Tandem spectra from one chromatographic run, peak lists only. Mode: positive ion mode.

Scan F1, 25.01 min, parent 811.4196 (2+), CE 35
666.333 : 11
680.196 : 45
680.997 : 16
722.962 : 19
736.747 : 100
737.492 : 34
788.360 : 18
788.982 : 9
794.005 : 9
1066.503 : 9
1164.506 : 6
1165.560 : 21
1166.498 : 6
1222.471 : 8

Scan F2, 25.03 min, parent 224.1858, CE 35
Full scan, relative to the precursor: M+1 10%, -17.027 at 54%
207.126 : 100

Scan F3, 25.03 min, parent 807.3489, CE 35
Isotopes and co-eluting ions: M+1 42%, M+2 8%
613.167 : 51
645.225 : 60
652.280 : 4
684.129 : 7
731.116 : 4
738.932 : 3
757.234 : 27
775.142 : 100
789.181 : 19

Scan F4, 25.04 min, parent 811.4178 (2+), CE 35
666.154 : 8
666.995 : 4
680.235 : 42
680.972 : 10
722.938 : 10
736.908 : 100
737.904 : 4
788.310 : 13
789.087 : 5
793.576 : 8
1066.495 : 7
1165.505 : 15
1166.484 : 4
1222.569 : 6

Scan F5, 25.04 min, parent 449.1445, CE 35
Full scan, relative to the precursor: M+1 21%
284.086 : 20
285.203 : 33
287.258 : 66
296.150 : 20
297.008 : 36
298.187 : 32
326.312 : 21
329.168 : 26
330.269 : 19
348.061 : 18
367.202 : 42
421.281 : 45
430.240 : 71
431.361 : 100

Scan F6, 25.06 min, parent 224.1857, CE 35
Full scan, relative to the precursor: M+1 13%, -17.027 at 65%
207.120 : 100

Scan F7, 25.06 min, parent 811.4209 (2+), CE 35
666.275 : 16
680.237 : 44
680.995 : 16
722.940 : 15
736.780 : 100
737.483 : 38
788.510 : 26
793.581 : 8
794.445 : 5
1066.521 : 6
1164.408 : 8
1165.511 : 22
1166.606 : 7
1222.573 : 10

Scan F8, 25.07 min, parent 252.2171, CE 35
207.150 : 100

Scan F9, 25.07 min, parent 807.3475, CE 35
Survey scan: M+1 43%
595.016 : 3
613.280 : 33
634.228 : 6
645.181 : 34
652.302 : 10
666.251 : 4
683.997 : 9
731.122 : 5
739.254 : 7
757.206 : 56
763.069 : 5
771.106 : 4
775.174 : 100
789.201 : 45

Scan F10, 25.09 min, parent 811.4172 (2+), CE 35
666.304 : 12
680.251 : 53
681.019 : 19
722.767 : 12
727.903 : 7
736.821 : 100
737.512 : 31
788.499 : 24
793.710 : 9
1066.443 : 6
1164.476 : 8
1165.556 : 21
1166.536 : 6
1222.496 : 9

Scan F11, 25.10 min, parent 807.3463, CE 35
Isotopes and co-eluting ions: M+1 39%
613.292 : 32
634.096 : 6
645.078 : 34
652.338 : 13
666.247 : 6
684.282 : 8
695.263 : 4
721.153 : 7
731.216 : 7
739.225 : 7
757.160 : 63
775.198 : 100
789.244 : 43

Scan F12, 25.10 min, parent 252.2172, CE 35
207.131 : 100

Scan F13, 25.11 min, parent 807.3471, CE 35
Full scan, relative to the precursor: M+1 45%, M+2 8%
613.165 : 32
634.262 : 4
645.228 : 36
652.217 : 11
666.283 : 5
684.164 : 11
695.198 : 4
721.227 : 7
731.294 : 5
739.271 : 8
757.225 : 58
771.300 : 4
775.137 : 100
789.172 : 47

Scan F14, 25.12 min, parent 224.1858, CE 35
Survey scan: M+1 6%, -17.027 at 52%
183.057 : 6
207.122 : 100
208.104 : 3

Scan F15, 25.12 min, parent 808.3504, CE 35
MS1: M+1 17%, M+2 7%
613.138 : 11
614.205 : 38
645.118 : 15
646.209 : 44
653.130 : 10
685.212 : 9
732.160 : 6
740.197 : 10
757.222 : 10
758.221 : 64
775.302 : 19
776.190 : 100
789.211 : 8
790.170 : 42

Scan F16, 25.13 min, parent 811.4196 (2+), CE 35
666.247 : 11
680.207 : 53
680.979 : 13
722.923 : 17
736.746 : 100
737.477 : 30
788.283 : 17
788.983 : 9
793.233 : 5
793.964 : 9
1066.406 : 9
1164.591 : 12
1165.566 : 18
1222.534 : 7

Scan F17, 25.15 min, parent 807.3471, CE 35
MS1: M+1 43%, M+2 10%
490.162 : 3
522.256 : 4
613.199 : 58
634.254 : 3
645.264 : 66
652.270 : 12
684.257 : 10
721.253 : 6
731.217 : 5
739.207 : 7
757.165 : 53
771.211 : 3
775.177 : 100
789.155 : 35

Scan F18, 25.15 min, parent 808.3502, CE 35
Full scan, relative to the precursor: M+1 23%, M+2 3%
613.219 : 16
614.226 : 44
645.146 : 19
646.186 : 65
653.331 : 8
685.133 : 11
732.207 : 6
740.317 : 9
757.437 : 14
758.207 : 46
775.352 : 22
776.335 : 100
789.223 : 5
790.275 : 33

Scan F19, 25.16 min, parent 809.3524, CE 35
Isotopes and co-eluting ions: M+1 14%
613.135 : 10
614.192 : 20
615.157 : 57
645.305 : 9
646.296 : 36
647.289 : 63
654.187 : 8
686.250 : 12
758.177 : 9
759.252 : 51
776.383 : 21
777.297 : 100
790.037 : 10
791.184 : 31

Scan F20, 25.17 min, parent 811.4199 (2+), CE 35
666.238 : 11
680.207 : 50
680.989 : 17
722.766 : 10
736.765 : 100
737.484 : 33
788.320 : 18
789.072 : 10
793.707 : 9
995.546 : 5
1066.404 : 9
1164.687 : 10
1165.534 : 17
1222.609 : 10

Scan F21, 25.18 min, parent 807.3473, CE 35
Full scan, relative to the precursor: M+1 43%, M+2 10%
490.244 : 3
522.160 : 5
613.167 : 77
644.576 : 5
645.199 : 75
652.176 : 10
666.123 : 3
684.164 : 13
739.159 : 10
757.176 : 38
775.210 : 100
789.162 : 23

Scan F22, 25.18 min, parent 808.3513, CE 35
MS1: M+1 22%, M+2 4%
613.153 : 37
614.275 : 64
645.193 : 47
646.190 : 72
653.169 : 9
684.218 : 6
685.205 : 10
740.330 : 7
757.305 : 13
758.292 : 29
775.167 : 45
776.177 : 100
789.349 : 13
790.152 : 21

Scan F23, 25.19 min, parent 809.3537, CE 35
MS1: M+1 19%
613.254 : 13
614.192 : 34
615.220 : 60
644.984 : 13
646.165 : 45
647.215 : 67
686.415 : 7
758.268 : 15
759.189 : 36
776.094 : 28
777.218 : 100
780.502 : 9
790.283 : 7
791.290 : 21

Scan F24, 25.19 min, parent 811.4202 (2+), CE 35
666.284 : 16
680.253 : 56
680.902 : 12
722.716 : 13
736.775 : 100
737.491 : 32
788.420 : 26
794.088 : 10
802.116 : 5
1066.511 : 10
1164.545 : 6
1165.528 : 23
1166.556 : 6
1222.638 : 9

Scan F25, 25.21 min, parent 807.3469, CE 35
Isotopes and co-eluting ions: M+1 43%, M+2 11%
460.294 : 4
490.237 : 3
522.259 : 5
595.409 : 3
613.163 : 83
644.559 : 6
645.249 : 100
652.269 : 8
684.194 : 10
739.256 : 10
757.135 : 30
775.177 : 96
789.249 : 18

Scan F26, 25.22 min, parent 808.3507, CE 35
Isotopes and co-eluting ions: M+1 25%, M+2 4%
523.357 : 5
613.221 : 20
614.200 : 76
645.172 : 24
646.159 : 79
653.290 : 7
684.224 : 4
685.217 : 7
740.200 : 5
757.320 : 4
758.270 : 29
775.501 : 18
776.215 : 100
790.130 : 18

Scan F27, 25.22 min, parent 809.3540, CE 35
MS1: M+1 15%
613.122 : 14
614.405 : 48
615.318 : 53
645.104 : 11
646.123 : 42
647.124 : 78
679.039 : 9
686.151 : 10
759.224 : 25
776.377 : 36
777.206 : 100
780.458 : 12
790.174 : 8
791.182 : 28

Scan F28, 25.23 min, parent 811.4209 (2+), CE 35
666.233 : 13
680.234 : 45
680.959 : 19
722.795 : 13
723.542 : 6
736.770 : 100
737.456 : 41
788.487 : 27
793.603 : 9
1066.432 : 8
1164.552 : 9
1165.494 : 16
1166.514 : 5
1222.564 : 9

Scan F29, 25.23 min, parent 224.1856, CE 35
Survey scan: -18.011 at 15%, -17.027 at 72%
182.960 : 17
207.064 : 100
208.137 : 14

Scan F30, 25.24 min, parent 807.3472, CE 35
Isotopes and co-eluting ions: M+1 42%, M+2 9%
448.358 : 3
490.139 : 4
522.139 : 5
613.175 : 87
645.129 : 89
652.228 : 9
684.276 : 10
739.275 : 5
757.129 : 40
775.196 : 100
789.262 : 21

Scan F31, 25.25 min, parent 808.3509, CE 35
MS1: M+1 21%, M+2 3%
478.198 : 3
523.201 : 4
613.305 : 17
614.297 : 66
645.304 : 29
646.252 : 78
653.272 : 5
685.127 : 7
740.307 : 8
758.058 : 45
775.637 : 20
776.257 : 100
780.440 : 5
790.239 : 31

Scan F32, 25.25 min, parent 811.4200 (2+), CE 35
666.385 : 15
680.392 : 63
722.917 : 15
728.026 : 6
736.792 : 100
737.460 : 37
788.547 : 19
793.247 : 5
794.120 : 7
1066.424 : 8
1164.378 : 6
1165.503 : 20
1166.502 : 7
1222.544 : 7

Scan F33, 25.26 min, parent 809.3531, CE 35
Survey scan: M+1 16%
614.226 : 16
615.257 : 34
645.201 : 18
646.207 : 53
647.218 : 75
681.422 : 13
758.259 : 23
759.179 : 54
776.186 : 52
777.362 : 100
780.556 : 68
781.544 : 30
790.140 : 31
791.290 : 56

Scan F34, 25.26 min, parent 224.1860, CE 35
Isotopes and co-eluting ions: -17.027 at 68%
182.933 : 10
207.063 : 100
208.093 : 17

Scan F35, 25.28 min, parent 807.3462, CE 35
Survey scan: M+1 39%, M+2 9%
448.104 : 4
490.288 : 3
521.955 : 7
595.305 : 7
613.254 : 58
634.256 : 6
645.221 : 77
652.211 : 12
684.334 : 10
739.124 : 9
757.208 : 62
774.642 : 8
775.258 : 100
789.134 : 37

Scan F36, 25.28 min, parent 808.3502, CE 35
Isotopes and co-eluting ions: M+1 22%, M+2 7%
357.183 : 5
523.237 : 6
613.252 : 16
614.229 : 49
645.442 : 14
646.226 : 55
652.987 : 7
680.491 : 7
685.332 : 7
732.308 : 5
758.281 : 69
776.096 : 100
780.487 : 8
790.063 : 54

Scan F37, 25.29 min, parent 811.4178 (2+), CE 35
666.190 : 12
679.808 : 9
680.426 : 63
722.675 : 12
728.071 : 7
736.783 : 100
737.467 : 32
788.468 : 27
794.026 : 8
1066.479 : 7
1164.488 : 10
1165.522 : 17
1166.599 : 7
1222.552 : 8

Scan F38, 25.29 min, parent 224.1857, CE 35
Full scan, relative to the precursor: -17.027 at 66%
178.200 : 5
183.017 : 24
207.056 : 100
208.129 : 23

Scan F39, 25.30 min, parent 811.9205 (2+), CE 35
666.047 : 6
666.933 : 11
680.695 : 48
681.417 : 9
722.879 : 7
723.605 : 13
736.659 : 29
737.430 : 100
789.032 : 23
793.804 : 8
1066.522 : 6
1165.639 : 12
1166.537 : 12
1223.583 : 7

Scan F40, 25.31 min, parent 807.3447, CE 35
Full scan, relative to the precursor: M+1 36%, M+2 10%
448.242 : 7
522.300 : 5
612.571 : 6
613.284 : 68
645.265 : 100
652.201 : 6
654.185 : 5
666.036 : 5
684.301 : 15
739.192 : 8
757.236 : 89
771.809 : 6
775.211 : 97
789.112 : 78

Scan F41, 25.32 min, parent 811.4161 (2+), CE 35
666.326 : 13
680.367 : 61
722.809 : 12
723.568 : 6
728.561 : 4
736.798 : 100
737.460 : 32
788.525 : 22
793.636 : 11
1066.545 : 9
1164.551 : 9
1165.547 : 17
1166.524 : 6
1222.579 : 10

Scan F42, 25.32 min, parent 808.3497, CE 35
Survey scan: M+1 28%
614.291 : 48
628.242 : 10
646.190 : 72
653.256 : 15
667.180 : 11
680.532 : 16
722.452 : 15
758.121 : 96
763.353 : 9
764.409 : 12
776.197 : 100
780.353 : 29
790.240 : 88
791.361 : 23

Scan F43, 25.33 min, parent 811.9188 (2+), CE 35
666.111 : 5
666.765 : 9
680.163 : 21
680.850 : 31
681.504 : 9
723.515 : 12
737.160 : 100
737.926 : 18
789.003 : 22
794.560 : 6
1067.345 : 6
1165.547 : 10
1166.499 : 14
1223.515 : 8

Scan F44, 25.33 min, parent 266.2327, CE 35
158.851 : 8
166.033 : 17
167.114 : 12
174.047 : 8
202.040 : 64
203.051 : 7
218.045 : 9
222.265 : 8
223.121 : 7
237.953 : 100
248.160 : 10
249.152 : 20
257.130 : 73
257.761 : 62

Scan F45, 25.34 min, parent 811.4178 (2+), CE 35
666.199 : 11
680.236 : 53
680.947 : 15
722.788 : 15
723.551 : 9
728.589 : 6
736.801 : 100
737.453 : 35
788.530 : 19
794.051 : 8
1066.514 : 8
1164.412 : 7
1165.471 : 24
1222.578 : 10

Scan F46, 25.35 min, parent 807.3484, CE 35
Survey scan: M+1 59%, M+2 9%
359.150 : 5
490.089 : 4
613.245 : 44
645.170 : 53
652.222 : 12
654.157 : 7
666.242 : 4
684.006 : 9
739.346 : 6
753.115 : 6
757.306 : 51
775.100 : 100
788.650 : 10
789.293 : 50

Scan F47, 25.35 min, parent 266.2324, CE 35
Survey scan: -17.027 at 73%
166.076 : 16
167.014 : 5
174.166 : 11
174.966 : 3
195.170 : 3
202.046 : 49
202.987 : 8
217.852 : 6
237.967 : 100
239.102 : 3
248.302 : 8
249.190 : 3

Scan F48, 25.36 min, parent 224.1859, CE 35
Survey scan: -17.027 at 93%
153.093 : 3
160.196 : 3
178.080 : 5
183.060 : 9
197.120 : 4
206.025 : 5
207.179 : 100
208.210 : 16

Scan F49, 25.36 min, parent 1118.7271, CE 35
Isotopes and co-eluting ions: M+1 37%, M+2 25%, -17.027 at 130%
413.139 : 23
514.255 : 22
636.380 : 45
689.513 : 57
740.704 : 19
792.580 : 19
794.266 : 90
928.406 : 27
955.344 : 41
1017.906 : 40
1023.359 : 81
1032.374 : 100
1074.390 : 17
1100.347 : 100

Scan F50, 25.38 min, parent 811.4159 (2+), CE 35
666.468 : 14
680.264 : 49
681.087 : 15
722.777 : 11
727.920 : 6
736.749 : 100
737.487 : 35
788.355 : 19
789.060 : 8
793.724 : 12
1066.447 : 8
1164.529 : 8
1165.525 : 19
1222.536 : 8

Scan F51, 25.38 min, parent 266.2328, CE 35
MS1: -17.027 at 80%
166.101 : 11
167.130 : 8
174.087 : 7
195.021 : 4
202.106 : 59
215.773 : 5
223.127 : 3
236.067 : 3
238.006 : 100
248.314 : 12
249.277 : 9
258.197 : 4

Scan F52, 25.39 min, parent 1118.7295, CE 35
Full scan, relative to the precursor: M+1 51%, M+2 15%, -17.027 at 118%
615.383 : 84
633.281 : 25
680.534 : 22
692.303 : 29
697.916 : 33
819.955 : 54
836.780 : 32
838.622 : 61
904.972 : 100
937.911 : 84
948.373 : 59
956.261 : 85
1081.945 : 39
1099.896 : 38

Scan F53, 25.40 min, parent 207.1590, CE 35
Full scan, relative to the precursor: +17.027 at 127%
133.067 : 49
145.075 : 33
151.063 : 100
189.159 : 3

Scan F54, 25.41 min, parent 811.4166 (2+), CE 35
666.382 : 15
680.260 : 49
681.013 : 20
723.150 : 13
728.537 : 4
736.815 : 100
737.561 : 29
788.527 : 22
793.768 : 11
1066.566 : 7
1164.668 : 11
1165.550 : 18
1166.522 : 5
1222.576 : 10

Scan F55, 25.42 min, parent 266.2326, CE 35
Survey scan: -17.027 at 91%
166.105 : 9
167.016 : 6
202.024 : 59
203.082 : 4
220.110 : 3
237.952 : 100
238.853 : 3
249.182 : 36
250.990 : 3

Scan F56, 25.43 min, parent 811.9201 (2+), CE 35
666.984 : 16
680.190 : 27
680.960 : 58
723.507 : 17
728.472 : 11
736.901 : 67
737.551 : 100
788.947 : 27
794.098 : 15
1066.495 : 7
1164.730 : 8
1165.640 : 14
1166.513 : 16
1223.542 : 7

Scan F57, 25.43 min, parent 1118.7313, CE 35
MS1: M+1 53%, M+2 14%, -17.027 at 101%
428.996 : 23
457.709 : 15
494.228 : 20
532.511 : 23
724.308 : 17
756.164 : 62
794.446 : 83
801.243 : 31
851.286 : 36
864.313 : 35
901.776 : 18
938.599 : 15
956.587 : 66
1082.320 : 100

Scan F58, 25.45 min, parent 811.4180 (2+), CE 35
666.545 : 14
680.244 : 44
681.033 : 16
722.861 : 14
723.513 : 6
736.738 : 100
737.508 : 31
788.555 : 28
793.244 : 6
794.021 : 8
1066.580 : 7
1164.599 : 10
1165.593 : 17
1222.465 : 6

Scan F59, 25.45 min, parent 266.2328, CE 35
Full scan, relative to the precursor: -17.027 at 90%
138.014 : 4
166.098 : 9
166.989 : 9
174.111 : 7
195.100 : 6
202.102 : 41
203.079 : 7
223.009 : 5
237.995 : 100
239.038 : 3
248.136 : 4
249.070 : 9
257.076 : 8
257.862 : 6

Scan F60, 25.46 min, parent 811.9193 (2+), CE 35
666.182 : 8
666.878 : 9
680.171 : 23
680.832 : 43
723.601 : 13
728.514 : 7
736.706 : 37
737.500 : 100
788.851 : 21
794.147 : 10
1066.427 : 7
1165.505 : 14
1166.435 : 14
1223.576 : 7

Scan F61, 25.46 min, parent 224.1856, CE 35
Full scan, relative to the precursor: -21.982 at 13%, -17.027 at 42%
178.159 : 6
183.115 : 18
197.110 : 6
206.163 : 10
207.107 : 100
208.162 : 24

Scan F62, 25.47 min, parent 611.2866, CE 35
195.065 : 14
196.109 : 7
366.358 : 8
367.276 : 8
370.314 : 8
397.209 : 38
398.247 : 53
399.245 : 77
438.268 : 14
448.168 : 14
449.229 : 52
450.245 : 100
579.323 : 38
593.314 : 8

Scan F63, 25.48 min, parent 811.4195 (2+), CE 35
666.522 : 11
680.391 : 63
722.803 : 12
736.344 : 15
736.993 : 100
737.917 : 4
788.341 : 17
788.983 : 7
793.616 : 9
1066.396 : 8
1164.441 : 8
1165.521 : 15
1166.531 : 6
1222.527 : 9

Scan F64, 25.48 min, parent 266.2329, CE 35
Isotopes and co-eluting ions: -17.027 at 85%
138.154 : 4
166.013 : 8
167.163 : 6
173.982 : 7
202.035 : 45
202.998 : 4
223.119 : 4
237.947 : 100
248.194 : 6
249.224 : 16

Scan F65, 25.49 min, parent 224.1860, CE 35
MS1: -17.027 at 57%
178.108 : 8
183.018 : 25
196.138 : 4
207.202 : 100
208.158 : 26
210.166 : 4

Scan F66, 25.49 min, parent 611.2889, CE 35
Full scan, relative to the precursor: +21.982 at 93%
195.093 : 12
366.263 : 7
367.376 : 8
369.221 : 7
397.216 : 27
398.239 : 52
399.203 : 73
437.137 : 8
438.104 : 11
448.302 : 16
449.232 : 54
450.275 : 100
578.796 : 10
579.413 : 38

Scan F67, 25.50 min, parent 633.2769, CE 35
301.990 : 20
307.964 : 24
385.268 : 19
414.823 : 23
436.250 : 20
471.057 : 69
547.139 : 71
548.716 : 28
551.834 : 21
561.086 : 34
574.090 : 23
589.219 : 82
597.403 : 27
615.193 : 100

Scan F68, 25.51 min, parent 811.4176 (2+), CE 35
666.185 : 13
680.223 : 48
680.993 : 16
722.759 : 14
736.780 : 100
737.480 : 34
788.465 : 27
793.913 : 7
1065.457 : 5
1066.469 : 8
1164.479 : 7
1165.479 : 18
1166.566 : 6
1222.582 : 7

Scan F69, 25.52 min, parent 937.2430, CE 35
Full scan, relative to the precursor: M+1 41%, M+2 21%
339.272 : 13
473.246 : 13
509.067 : 23
569.133 : 12
593.143 : 40
604.955 : 14
611.075 : 61
629.055 : 69
646.997 : 79
665.016 : 100
774.070 : 14
883.042 : 17
901.075 : 29
918.848 : 18

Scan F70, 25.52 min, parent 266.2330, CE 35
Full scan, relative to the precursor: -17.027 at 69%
138.115 : 6
166.029 : 14
167.059 : 6
174.097 : 10
202.010 : 43
202.989 : 3
223.010 : 4
230.187 : 7
237.954 : 100
239.007 : 4
248.052 : 7
249.097 : 7

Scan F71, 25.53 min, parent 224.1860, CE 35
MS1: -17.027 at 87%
178.066 : 3
183.068 : 7
188.796 : 6
207.081 : 100
208.027 : 19

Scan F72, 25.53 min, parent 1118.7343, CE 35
571.455 : 33
592.097 : 52
763.492 : 23
776.833 : 30
791.231 : 27
792.979 : 29
903.154 : 46
929.063 : 32
929.695 : 32
938.303 : 27
956.586 : 48
1086.103 : 100
1086.705 : 22
1100.614 : 24

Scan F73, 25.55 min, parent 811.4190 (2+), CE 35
666.423 : 18
679.755 : 9
680.519 : 46
722.972 : 16
736.446 : 22
737.081 : 100
788.349 : 14
793.533 : 9
1065.514 : 5
1066.498 : 9
1164.520 : 8
1165.527 : 19
1166.554 : 5
1222.508 : 6

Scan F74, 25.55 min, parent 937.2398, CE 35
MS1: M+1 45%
363.051 : 11
381.167 : 14
423.220 : 12
491.045 : 23
509.178 : 22
527.037 : 13
592.983 : 55
611.025 : 85
622.892 : 14
629.142 : 91
646.950 : 79
664.908 : 100
864.919 : 17
901.000 : 12

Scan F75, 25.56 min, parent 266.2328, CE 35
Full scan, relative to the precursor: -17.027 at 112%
138.074 : 3
166.022 : 7
166.999 : 8
174.051 : 6
195.103 : 6
202.039 : 48
222.168 : 4
223.054 : 4
237.961 : 100
248.112 : 14
249.153 : 70

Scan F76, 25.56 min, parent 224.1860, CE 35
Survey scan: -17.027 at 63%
178.112 : 6
183.009 : 32
196.092 : 3
196.956 : 4
206.247 : 11
207.066 : 100
207.997 : 28
210.235 : 5

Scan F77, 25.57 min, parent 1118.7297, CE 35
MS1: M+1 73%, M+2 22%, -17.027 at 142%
660.343 : 26
682.181 : 33
793.202 : 15
794.391 : 69
813.381 : 28
846.522 : 30
911.230 : 24
912.064 : 43
929.575 : 27
972.222 : 23
1011.602 : 25
1045.996 : 28
1084.518 : 55
1086.267 : 100

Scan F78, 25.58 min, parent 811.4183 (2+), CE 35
666.227 : 15
680.251 : 53
680.996 : 16
722.800 : 14
727.988 : 5
736.753 : 100
737.473 : 29
788.528 : 23
793.644 : 10
1066.479 : 8
1164.657 : 9
1165.574 : 17
1166.460 : 6
1222.520 : 7

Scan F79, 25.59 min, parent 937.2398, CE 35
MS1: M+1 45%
315.220 : 13
381.013 : 24
491.229 : 20
509.015 : 33
527.143 : 16
568.923 : 14
575.168 : 12
593.099 : 40
611.118 : 57
629.083 : 79
647.067 : 79
665.128 : 100
882.986 : 26
900.514 : 30

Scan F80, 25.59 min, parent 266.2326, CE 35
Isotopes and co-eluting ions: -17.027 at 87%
166.066 : 10
167.100 : 8
173.920 : 4
195.224 : 3
202.049 : 45
223.045 : 7
238.066 : 100
248.179 : 6
249.155 : 27
257.090 : 8
257.796 : 3

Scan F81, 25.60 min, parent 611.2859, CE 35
195.157 : 13
196.130 : 8
366.204 : 8
367.252 : 10
370.142 : 8
397.215 : 33
398.291 : 60
399.331 : 89
438.180 : 16
448.194 : 14
449.244 : 61
450.290 : 100
579.177 : 43
593.181 : 10

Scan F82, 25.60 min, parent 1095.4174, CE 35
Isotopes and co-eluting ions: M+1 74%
590.186 : 7
634.355 : 8
755.085 : 19
773.276 : 34
791.330 : 47
823.158 : 10
880.285 : 35
906.273 : 85
938.122 : 71
1027.300 : 14
1045.360 : 20
1059.310 : 23
1063.216 : 100
1077.196 : 9

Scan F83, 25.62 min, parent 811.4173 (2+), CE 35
666.314 : 13
680.249 : 42
681.025 : 16
723.063 : 11
728.247 : 6
736.936 : 100
738.040 : 6
788.564 : 23
793.944 : 7
1066.652 : 6
1164.571 : 7
1165.548 : 17
1166.452 : 7
1222.646 : 7

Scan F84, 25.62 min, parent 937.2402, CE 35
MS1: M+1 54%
339.265 : 14
381.220 : 15
491.204 : 15
509.031 : 35
586.981 : 14
593.133 : 30
611.020 : 68
612.331 : 16
629.247 : 42
647.132 : 50
665.008 : 100
865.097 : 15
883.120 : 16
918.456 : 15

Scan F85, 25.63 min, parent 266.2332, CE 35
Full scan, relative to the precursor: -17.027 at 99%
138.045 : 4
165.984 : 12
167.061 : 9
173.990 : 5
195.013 : 4
202.042 : 57
202.991 : 5
222.939 : 5
238.027 : 100
247.939 : 9
249.119 : 32
257.167 : 6
257.910 : 8

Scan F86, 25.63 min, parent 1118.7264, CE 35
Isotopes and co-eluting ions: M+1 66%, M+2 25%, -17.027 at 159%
437.442 : 27
807.192 : 20
888.327 : 25
935.200 : 37
956.231 : 32
971.029 : 29
988.295 : 30
1043.103 : 29
1057.255 : 38
1074.146 : 17
1086.158 : 100
1086.788 : 15
1100.545 : 39
1103.467 : 10

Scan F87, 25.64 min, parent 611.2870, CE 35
195.160 : 13
196.207 : 8
367.251 : 9
370.246 : 9
397.203 : 32
398.222 : 64
399.201 : 89
437.163 : 9
438.133 : 13
448.136 : 19
449.188 : 66
450.184 : 100
579.283 : 44
593.248 : 8

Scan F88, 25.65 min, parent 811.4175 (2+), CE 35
666.115 : 9
680.270 : 31
681.014 : 13
723.049 : 12
736.940 : 100
737.960 : 4
788.491 : 18
793.675 : 8
1066.477 : 6
1164.647 : 7
1165.553 : 16
1166.563 : 5
1221.528 : 3
1222.613 : 7

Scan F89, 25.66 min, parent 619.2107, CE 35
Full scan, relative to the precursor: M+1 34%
179.070 : 8
293.238 : 8
295.056 : 5
308.069 : 100
309.159 : 23
422.470 : 8
456.532 : 9
472.036 : 9
486.836 : 6
559.270 : 15
575.252 : 5
587.348 : 6
600.235 : 10
601.317 : 14

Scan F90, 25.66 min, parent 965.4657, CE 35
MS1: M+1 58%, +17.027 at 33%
444.172 : 47
604.100 : 27
640.324 : 64
677.560 : 47
765.798 : 30
766.695 : 49
788.921 : 37
803.427 : 51
891.550 : 100
898.622 : 60
919.457 : 64
921.366 : 45
929.443 : 53
947.325 : 97

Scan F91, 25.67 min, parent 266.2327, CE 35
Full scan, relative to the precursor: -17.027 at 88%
166.164 : 10
167.105 : 7
173.999 : 7
202.044 : 54
203.134 : 6
223.112 : 5
238.013 : 100
248.207 : 5
249.280 : 12

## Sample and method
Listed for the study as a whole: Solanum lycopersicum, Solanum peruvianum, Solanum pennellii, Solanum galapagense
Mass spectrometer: LTQ-FT (Thermo Fisher Scientific)
Sample: cultivar: LA1589; organism: Solanum pimpinellifolium; tissue: fruit
Dataset: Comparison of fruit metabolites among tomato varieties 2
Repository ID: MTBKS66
